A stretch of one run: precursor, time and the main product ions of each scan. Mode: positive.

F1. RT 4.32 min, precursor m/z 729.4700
"Mass","abundance %"
"523.561","4"
"545.458","16"
"546.489","7"
"669.385","100"
"670.417","31"

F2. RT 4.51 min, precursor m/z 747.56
"Mass","abundance %"
"478.426","9"
"490.320","6"
"605.567","100"
"606.496","9"
"687.526","34"
"688.611","5"
"703.437","74"
"704.514","23"
"711.968","8"
"715.605","10"

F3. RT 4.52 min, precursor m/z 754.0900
"Mass","abundance %"
"364.300","17"
"393.399","7"
"478.391","9"
"549.561","7"
"569.487","6"
"571.615","35"
"693.522","15"
"694.598","28"
"695.515","100"
"709.543","6"

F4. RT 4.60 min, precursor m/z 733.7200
"Mass","abundance %"
"476.426","31"
"478.528","100"
"494.294","47"
"496.467","34"
"587.723","19"
"673.172","32"
"701.869","30"
"714.405","31"
"715.335","16"
"723.549","19"

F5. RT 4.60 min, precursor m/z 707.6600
"Mass","abundance %"
"450.236","87"
"469.430","64"
"478.357","60"
"565.441","89"
"611.703","80"
"647.538","83"
"648.591","80"
"668.621","72"
"672.289","56"
"675.641","100"

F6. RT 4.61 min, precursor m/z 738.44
"Mass","abundance %"
"597.180","28"
"597.794","54"
"678.275","39"
"679.445","50"
"680.436","26"
"695.457","100"
"705.402","45"
"706.247","19"
"719.795","25"
"720.438","20"

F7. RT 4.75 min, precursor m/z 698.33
"Mass","abundance %"
"551.550","21"
"573.443","100"
"574.518","37"
"630.809","19"
"639.380","58"
"651.043","22"
"652.023","24"
"655.522","18"
"679.631","24"
"680.738","34"

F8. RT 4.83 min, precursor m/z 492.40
"Mass","abundance %"
"361.319","39"
"379.185","50"
"419.379","36"
"431.817","42"
"433.320","42"
"434.460","51"
"446.018","39"
"460.497","42"
"461.387","89"
"474.873","100"

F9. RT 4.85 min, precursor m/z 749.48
"Mass","abundance %"
"364.304","100"
"365.383","13"
"385.287","32"
"624.983","16"
"669.026","16"
"703.089","20"
"717.394","14"
"730.644","20"
"732.269","11"
"733.147","15"

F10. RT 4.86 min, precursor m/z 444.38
"Mass","abundance %"
"399.236","100"
"400.266","48"
"401.265","5"
"413.327","15"
"414.328","7"
"415.355","7"
"427.474","3"

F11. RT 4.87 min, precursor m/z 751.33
"Mass","abundance %"
"361.334","27"
"364.428","21"
"390.430","100"
"494.411","22"
"636.220","18"
"707.641","19"
"708.448","17"
"718.483","22"
"732.671","47"
"733.490","18"

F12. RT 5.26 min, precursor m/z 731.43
"Mass","abundance %"
"339.416","19"
"392.176","17"
"477.267","12"
"547.587","19"
"555.152","8"
"589.511","28"
"669.740","10"
"671.400","100"
"672.482","21"
"699.615","16"

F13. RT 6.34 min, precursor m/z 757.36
"Mass","abundance %"
"551.570","5"
"573.549","21"
"574.552","8"
"696.761","9"
"697.477","100"
"698.481","35"

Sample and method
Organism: Mus musculus
MS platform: LTQ FT
Time: embryonic day 12.5
Material: motor pool tissue section
Data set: mouse embryo tissue section nanoDESI data dependent collection
Repository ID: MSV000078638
